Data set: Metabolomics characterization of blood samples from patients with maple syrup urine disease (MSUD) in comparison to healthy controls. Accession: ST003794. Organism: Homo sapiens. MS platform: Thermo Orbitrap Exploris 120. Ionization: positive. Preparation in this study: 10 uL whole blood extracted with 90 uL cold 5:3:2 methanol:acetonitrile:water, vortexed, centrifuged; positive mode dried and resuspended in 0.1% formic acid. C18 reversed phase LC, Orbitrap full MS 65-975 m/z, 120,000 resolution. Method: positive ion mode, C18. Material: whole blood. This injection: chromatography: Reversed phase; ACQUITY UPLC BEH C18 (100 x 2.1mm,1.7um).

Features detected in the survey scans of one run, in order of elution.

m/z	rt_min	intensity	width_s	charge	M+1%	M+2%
564.0489	0.52	8.5e5	3	-	-	-
217.0678	0.52	7.9e5	6	-	-	-
160.1330	0.53	1.1e7	3	1	12	-
130.0862	0.53	9.8e6	5	-	-	-
230.1859	0.53	7.4e6	3	1	11	-
384.9799	0.53	2.9e6	2	-	-	-
390.0098	0.53	2.3e6	5	-	-	-
686.0975	0.53	1.9e6	2	-	-	-
85.0288	0.53	1.9e6	6	-	-	-
402.0202	0.53	1.4e6	2	-	-	-
424.0019	0.53	1.4e6	2	-	-	-
408.0279	0.53	1.3e6	2	-	-	-
282.1191	0.53	1.2e6	2	-	-	-
244.1286	0.53	9.2e5	4	-	-	-
368.0283	0.53	2.6e6	6	-	-	-
194.1173	0.53	1.9e6	2	-	-	-
179.9820	0.53	1.1e6	10	-	-	-
283.0321	0.53	8.2e5	7	-	-	-
140.0680	0.54	4.8e6	6	-	-	-
162.0499	0.54	2.7e6	3	-	-	-
178.0237	0.54	2.1e6	3	-	-	-
102.1280	0.54	1.8e6	4	-	-	-
242.0185	0.54	1.2e6	4	-	-	-
232.8961	0.54	1.0e6	3	-	-	-
302.1437	0.54	1.0e6	4	-	-	-
276.8357	0.54	9.4e5	7	-	-	-
336.8381	0.54	7.9e5	3	-	-	-
291.0692	0.55	1.1e7	5	1	11	-
164.0081	0.55	2.5e6	10	-	-	-
196.9832	0.55	1.9e6	5	-	-	-
358.8203	0.55	1.2e6	2	-	-	-
213.1230	0.55	1.2e6	6	-	-	-
374.7942	0.55	9.2e5	7	-	-	-
209.9957	0.55	9.2e5	2	-	-	-
240.8594	0.55	8.5e5	2	-	-	-
287.9922	0.55	8.2e5	3	-	-	-
297.9668	0.55	8.2e5	2	-	-	-
158.9218	0.56	1.5e7	11	-	-	-
262.9063	0.56	4.0e6	4	-	-	-
181.0093	0.56	2.6e6	4	-	-	-
294.8540	0.56	2.5e6	6	-	-	-
160.0309	0.56	2.5e6	5	-	-	-
241.1542	0.56	1.9e6	6	-	-	-
160.9199	0.56	1.4e6	9	-	-	-
194.0219	0.56	1.3e6	4	-	-	-
311.9823	0.56	1.0e6	2	-	-	-
178.9924	0.56	1.0e6	4	-	-	-
296.9828	0.56	9.2e5	2	-	-	-
229.1543	0.56	8.9e5	4	-	-	-
335.9225	0.56	8.5e5	4	-	-	-
136.0755	0.56	1.3e7	2	-	-	-
185.0763	0.56	1.1e7	6	1	16	-
326.0132	0.56	9.1e6	4	-	-	-
135.0027	0.56	7.8e6	6	-	-	-
278.8801	0.56	5.1e6	5	-	-	-
204.0628	0.56	4.9e6	4	-	-	-
150.9766	0.56	3.2e6	8	-	-	-
220.0366	0.56	2.7e6	4	-	-	-
374.0357	0.56	1.6e6	5	-	-	-
226.0446	0.56	1.5e6	5	-	-	-
152.0316	0.56	1.3e6	7	-	-	-
176.8938	0.56	1.2e6	11	-	-	-
74.0242	0.56	1.0e6	7	-	-	-
313.9406	0.56	9.2e5	3	-	-	-
235.9925	0.56	8.2e5	4	-	-	-
330.0721	0.57	9.9e6	6	1	11	-
352.0540	0.57	3.1e6	6	-	-	-
267.0581	0.57	3.0e6	7	-	-	-
218.1383	0.57	2.4e6	5	-	-	-
318.1185	0.57	1.9e6	4	-	-	-
461.9454	0.57	1.9e6	3	-	-	-
445.9713	0.57	1.6e6	4	-	-	-
189.1230	0.57	1.1e6	4	-	-	-
216.0626	0.57	1.1e6	9	-	-	-
166.9504	0.57	1.1e6	5	-	-	-
414.8122	0.57	9.9e5	5	-	-	-
220.0188	0.57	9.7e5	4	-	-	-
194.9663	0.57	8.7e5	4	-	-	-
382.0136	0.57	8.2e5	5	-	-	-
165.0544	0.58	1.2e7	4	1	10	-
82.0655	0.58	6.7e6	3	-	-	-
198.0369	0.58	4.1e6	5	-	-	-
119.0492	0.58	3.6e6	5	-	-	-
88.0397	0.58	2.9e6	5	-	-	-
344.0578	0.58	2.8e6	5	-	-	-
304.0314	0.58	2.6e6	4	-	-	-
269.0873	0.58	2.4e6	4	-	-	-
252.1086	0.58	2.3e6	5	-	-	-
398.8388	0.58	2.0e6	3	-	-	-
162.0759	0.58	1.8e6	3	-	-	-
88.0219	0.58	1.4e6	3	-	-	-
116.0343	0.58	1.3e6	7	-	-	-
116.0757	0.58	1.3e6	6	-	-	-
271.0740	0.58	1.1e6	3	-	-	-
214.0108	0.58	1.1e6	6	-	-	-
87.0557	0.58	1.1e6	8	-	-	-
262.1027	0.58	1.0e6	8	-	-	-
76.0220	0.58	9.7e5	4	-	-	-
160.0246	0.58	9.3e5	6	-	-	-
122.0713	0.58	8.1e5	5	-	-	-
303.0554	0.58	7.8e5	7	-	-	-
235.0920	0.58	7.8e5	4	-	-	-
136.0755	0.59	1.5e7	2	1	10	-
123.0441	0.59	7.1e6	5	-	-	-
346.0468	0.59	5.6e6	6	-	-	-
74.0605	0.59	4.7e6	8	-	-	-
295.0655	0.59	4.6e6	5	-	-	-
147.0438	0.59	2.9e6	5	-	-	-
254.1241	0.59	2.1e6	4	-	-	-
142.0262	0.59	2.0e6	5	-	-	-
313.0286	0.59	2.0e6	9	-	-	-
329.0027	0.59	1.5e6	6	-	-	-
83.0608	0.59	1.3e6	6	-	-	-
489.1133	0.59	1.2e6	4	-	-	-
175.9984	0.59	1.2e6	5	-	-	-
94.0454	0.59	1.0e6	3	-	-	-
382.8645	0.59	9.4e5	3	-	-	-
322.0759	0.59	7.7e5	4	-	-	-
148.0424	0.60	5.0e6	5	-	-	-
138.0427	0.60	3.4e6	4	-	-	-
311.0394	0.60	3.2e6	4	-	-	-
360.0316	0.60	1.7e6	4	-	-	-
286.0961	0.60	1.4e6	3	-	-	-
207.9853	0.60	8.9e5	3	-	-	-
310.1753	0.60	8.3e5	4	-	-	-
86.0968	0.60	1.1e7	4	-	-	-
103.1119	0.60	6.0e6	3	-	-	-
90.5262	0.60	1.1e6	3	-	-	-
151.0575	0.60	9.5e5	10	-	-	-
75.0809	0.61	1.5e6	8	-	-	-
652.0513	0.61	1.2e6	7	-	-	-
142.0347	0.62	2.3e6	6	-	-	-
161.0656	0.62	1.2e6	6	-	-	-
668.0249	0.62	9.7e5	8	-	-	-
121.0648	0.63	3.5e6	5	-	-	-
105.0732	0.63	2.8e6	9	-	-	-
134.0447	0.63	6.8e6	8	-	-	-
203.2227	0.63	6.7e6	4	1	10	-
101.0086	0.63	8.7e5	6	-	-	-
132.0767	0.64	1.3e7	7	-	-	-
119.0190	0.64	2.2e6	8	1	16	-
86.0968	0.65	7.7e6	1	-	-	-
129.1386	0.65	1.5e6	4	-	-	-
131.0188	0.65	1.5e6	3	-	-	-
150.0265	0.65	9.4e5	6	-	-	-
103.1120	0.66	8.4e6	3	1	9	-
109.1013	0.66	1.7e6	7	-	-	-
157.0105	0.66	1.4e6	4	-	-	-
161.0292	0.66	9.5e5	10	-	-	-
118.0806	0.66	7.9e5	2	-	-	-
147.0500	0.67	4.8e6	9	-	-	-
73.0473	0.67	4.7e6	7	-	-	-
189.0969	0.67	2.6e6	8	-	-	-
192.0322	0.67	1.5e6	4	-	-	-
426.9902	0.67	1.1e6	9	-	-	-
89.0601	0.67	7.7e5	9	-	-	-
347.0241	0.67	3.0e6	5	-	-	-
174.9916	0.67	2.2e6	10	-	-	-
178.0244	0.67	2.1e6	9	-	-	-
137.0592	0.67	1.8e6	9	-	-	-
221.0503	0.67	1.8e6	9	-	-	-
162.0758	0.67	1.2e6	7	-	-	-
106.0043	0.67	9.4e5	8	-	-	-
107.0010	0.67	8.9e5	9	-	-	-
244.6317	0.67	8.4e5	5	-	-	-
177.0241	0.68	1.6e7	10	-	-	-
88.0760	0.68	6.0e6	34	-	-	-
219.0709	0.68	3.8e6	10	1	16	17
160.0141	0.68	2.1e6	10	-	-	-
362.9980	0.68	1.4e6	5	-	-	-
129.0396	0.68	1.2e6	8	-	-	-
145.0344	0.68	1.2e6	8	-	-	-
325.0423	0.68	1.1e6	5	-	-	-
630.0690	0.68	1.0e6	11	-	-	-
193.0018	0.68	9.0e5	7	-	-	-
301.0163	0.68	8.9e5	8	-	-	-
83.0859	0.69	3.0e6	8	-	-	-
156.9744	0.69	1.3e6	10	-	-	-
73.0653	0.70	4.3e6	47	-	-	-
85.1016	0.70	1.2e6	15	-	-	-
105.0035	0.71	5.5e6	6	-	-	-
119.0856	0.71	3.4e6	11	-	-	-
228.9954	0.71	3.3e6	11	1	15	-
103.1120	0.71	8.9e6	8	-	-	-
179.0216	0.71	2.9e6	9	-	-	-
254.1241	0.71	2.1e6	5	-	-	-
210.9848	0.72	2.0e6	11	-	-	-
271.0419	0.72	9.0e5	11	-	-	-
131.0188	0.73	2.2e6	6	-	-	-
132.1072	0.73	8.4e5	3	-	-	-
121.0648	0.74	6.1e6	18	-	-	-
224.1276	0.74	5.3e6	24	-	-	-
249.0449	0.74	3.0e6	9	-	-	-
145.0494	0.74	2.5e6	40	-	-	-
161.0112	0.74	2.2e6	11	-	-	-
112.0507	0.74	2.2e6	5	-	-	-
203.0397	0.74	1.6e6	8	-	-	-
324.0582	0.74	1.1e6	9	-	-	-
372.5439	0.74	8.6e5	3	-	-	-
166.9953	0.74	8.5e5	11	-	-	-
